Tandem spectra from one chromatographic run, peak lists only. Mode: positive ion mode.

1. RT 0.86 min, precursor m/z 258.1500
258.1486:100 81.0239:95 89.0158:65 123.0785:64 198.0848:46 83.0044:46 132.9204:45 150.0559:44 134.0616:43 156.1044:41 256.1758:41 94.0181:38 119.0464:36 90.0181:36 256.1201:35 109.0294:33 179.0800:33 182.0521:33

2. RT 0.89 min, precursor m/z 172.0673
172.0675:100 155.0283:41 128.0135:22 138.9827:19 114.0537:11 96.9646:9 129.0331:7 156.0495:7 146.0366:7 170.0650:7 144.0681:7 80.0055:6 107.0328:6 157.0565:6 86.9576:6 113.9254:6 67.9990:6 124.0415:6

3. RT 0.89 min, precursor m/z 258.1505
123.0797:100 81.0238:69 150.9359:54 238.1219:54 124.0382:44 89.0148:43 123.0385:42 95.0050:37 146.0631:32 156.1036:29 256.1508:28 193.0274:27 135.0264:26 198.0853:26 119.0455:25 179.0790:24 120.0380:24 133.0567:24

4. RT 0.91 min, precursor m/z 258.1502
258.1494:100 89.0129:51 151.0439:38 123.0790:36 156.1063:35 150.9368:33 167.0558:32 203.0757:31 128.0255:30 239.1262:29 121.0647:27 200.1139:26 90.9058:25 132.9208:25 168.9474:24 105.0303:24 256.1373:24 174.0517:22

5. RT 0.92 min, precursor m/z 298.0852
102.0498:100 123.0414:81 281.0889:68 110.0313:62 253.0910:55 123.0797:49 124.0497:48 122.0339:44 137.0466:14 119.0106:13 251.0748:13 223.0780:11 167.0632:10 221.1146:9 144.0133:9 282.1070:8 133.0508:8 80.9996:8

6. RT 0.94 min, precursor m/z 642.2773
302.1804:100 303.1837:19 102.0499:13 261.1104:7 123.0791:4 304.1828:3

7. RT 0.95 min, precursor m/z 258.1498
89.0162:100 123.0790:93 81.0233:91 258.1531:75 94.0229:55 123.0446:52 110.0316:48 95.0428:47 150.9356:41 165.0406:37 111.0422:31 107.0465:29 134.0593:28 195.0987:28 109.0318:27 176.0488:27 106.0250:26 256.1322:26

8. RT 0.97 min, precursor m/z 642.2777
302.1803:100 303.1831:16 102.0501:13 261.1099:7 123.0780:4 304.1849:3

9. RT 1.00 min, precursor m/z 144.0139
112.9898:100 111.9820:32 144.0133:26 126.0009:25 113.9929:6 85.9734:5 80.0029:4 114.9871:3 70.9478:3 71.9548:2 84.9678:2

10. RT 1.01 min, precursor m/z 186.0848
186.0844:100 82.0203:24 83.0040:10 126.0562:8 109.0249:7 98.0181:6 91.0092:6 138.9847:5 100.0340:5 93.0275:4 79.0064:4 125.9987:3 181.0016:3 94.0226:3 115.0160:3 167.0401:3 111.0396:3 119.9351:3

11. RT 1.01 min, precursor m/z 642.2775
302.1795:100 303.1820:17 102.0501:15 261.1100:10

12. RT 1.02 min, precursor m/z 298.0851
123.0420:100 110.0314:100 281.0879:77 124.0491:66 253.0908:57 102.0498:57 122.0329:34 144.0138:25 123.0788:24 282.0945:17 89.0145:12 137.0496:12 133.0516:11 139.0625:11 163.0656:10 167.0639:10 251.0756:10 221.1147:9

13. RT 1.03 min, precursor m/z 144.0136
112.9900:100 111.9823:34 144.0135:29 125.9998:22 113.9933:9 70.9450:5 80.0039:4 114.9878:3 98.9840:2

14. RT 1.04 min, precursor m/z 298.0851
110.0306:100 123.0409:97 124.0499:84 281.0894:83 253.0912:75 102.0508:36 223.0778:24 122.0331:24 144.0122:22 282.0894:17 123.0801:13 221.1168:13 251.0762:13 249.1147:12 137.0493:12 139.0651:11 167.0616:11 263.0758:11

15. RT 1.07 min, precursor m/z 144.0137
112.9901:100 111.9819:43 144.0137:30 126.0005:25 113.9940:11 114.9861:5 70.9474:3 84.9657:3 80.0021:3

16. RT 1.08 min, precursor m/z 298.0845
110.0318:100 281.0892:90 123.0414:79 253.0926:62 124.0484:58 122.0337:31 137.0466:24 282.0902:14 144.0132:14 223.0742:13 296.1706:12 221.1163:11 254.0925:10 197.0593:9 102.0514:9 251.0754:9 167.0646:8 139.0643:8

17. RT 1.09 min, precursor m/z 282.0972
123.0415:100 124.0492:61 110.0312:46 253.0908:17 221.1166:13 137.0473:9 144.0133:9 122.0328:7 125.0528:5 204.0873:5 139.0616:4 249.1155:3 223.0763:3 111.0343:2 107.0188:2 254.0957:2 222.1183:2 82.0076:2

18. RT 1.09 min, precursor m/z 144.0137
112.9901:100 144.0134:30 126.0000:29 111.9822:26 113.9944:8 114.9857:6 96.9669:3 98.9838:3 128.0094:2 85.9725:2

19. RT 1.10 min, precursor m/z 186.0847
186.0847:100 82.0191:34 83.0027:7 100.0360:5 94.0224:5 115.0145:4 142.0324:3 98.0162:3 136.9178:3 116.9339:3 137.0047:2 107.0321:2 181.0072:2 124.0442:2 167.0421:2 162.9918:2 109.0280:2

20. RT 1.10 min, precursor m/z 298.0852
123.0410:100 110.0315:72 281.0886:66 124.0485:55 253.0908:47 122.0330:23 144.0125:18 223.0785:13 251.0764:12 221.1187:12 137.0486:9 282.0901:8 163.0677:8 138.0327:8 204.0893:7 167.0636:7 141.9949:6 173.0668:5

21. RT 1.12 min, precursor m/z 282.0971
123.0415:100 124.0494:60 110.0316:51 253.0910:20 221.1160:14 137.0474:12 204.0881:9 122.0337:7 144.0137:7 125.0532:6 223.0760:4 139.0641:4 254.0964:4 82.0063:3 249.1142:3 222.1196:3 111.0346:3

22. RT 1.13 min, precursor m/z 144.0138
112.9901:100 111.9817:35 144.0138:23 126.0003:20 113.9944:7 98.9831:4 97.9636:3 114.9859:3 80.0031:2 127.0033:2 70.9455:2

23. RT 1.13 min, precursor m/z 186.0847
186.0846:100 82.0198:15 138.0563:7 116.9328:5 100.0338:5 83.0051:4 83.0225:4 110.0589:4 143.0361:3 115.0155:3 151.9609:3 95.0262:3 91.0101:3 128.0234:3 180.9985:3 85.0175:3 103.0126:3 125.9974:3

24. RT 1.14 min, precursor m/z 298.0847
110.0309:100 123.0417:94 281.0883:92 124.0493:66 253.0919:65 144.0134:35 122.0341:25 137.0470:17 282.0945:14 223.0758:14 251.0762:12 139.0627:11 163.0635:11 221.1168:9 204.0849:9 283.0882:8 254.0925:8 296.1082:7

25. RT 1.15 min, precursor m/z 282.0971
123.0415:100 124.0493:65 110.0313:51 253.0909:23 221.1165:12 137.0476:11 204.0882:7 144.0137:7 122.0335:7 125.0530:5 111.0347:5 223.0784:5 249.1130:3 139.0618:3 82.0064:3 254.0938:2 282.0970:2

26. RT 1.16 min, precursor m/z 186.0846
186.0846:100 82.0193:24 83.0029:11 116.9325:6 100.0333:6 174.9547:5 109.0243:5 181.0000:4 115.0144:4 138.0526:4 79.0073:3 120.0428:3 81.0229:3 138.9841:3 96.0386:3 170.0320:3 94.0211:3 156.9413:3

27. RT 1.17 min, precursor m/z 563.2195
124.0490:100 123.0417:87 110.0314:45 264.0862:28 221.1166:28 253.0908:21 263.0793:20 563.2210:17 283.1028:16 265.0843:12 125.0563:12 254.0992:11 144.0129:11 122.0325:10 149.0476:10 442.1578:9 282.0969:7 281.0780:7

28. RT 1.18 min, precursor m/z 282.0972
123.0414:100 124.0492:63 110.0313:44 253.0912:19 221.1143:13 137.0463:11 144.0141:8 204.0876:5 122.0338:4 223.0765:4 125.0525:4 254.0960:3 139.0615:3 249.1137:3 82.0065:2 111.0360:2 107.0192:2

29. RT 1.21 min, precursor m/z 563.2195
124.0497:100 123.0415:65 263.0771:41 110.0316:39 563.2209:37 264.0855:26 253.0921:18 283.1034:17 221.1153:16 265.0912:13 122.0335:12 307.1006:12 139.0625:9 254.0959:8 285.1137:7 545.2097:7 282.0979:7 167.0615:7

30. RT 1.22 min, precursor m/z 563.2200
124.0488:100 123.0425:94 110.0311:41 264.0831:33 563.2163:33 253.0905:30 221.1114:20 283.1039:19 249.1130:16 122.0331:15 281.0860:14 545.2036:12 265.0937:11 254.0990:11 307.0965:11 263.0733:10 267.0954:9 284.1088:9

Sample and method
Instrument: impact HD
Sample: run type: medium control; extract: methanol; C18 solid phase extraction; material: culture supernatant (exometabolome)
Title: Pseudo-nitzschia multistriata
Keywords: Pseudo-nitzschia, Natural Products, Endometabolome, Exometabolome
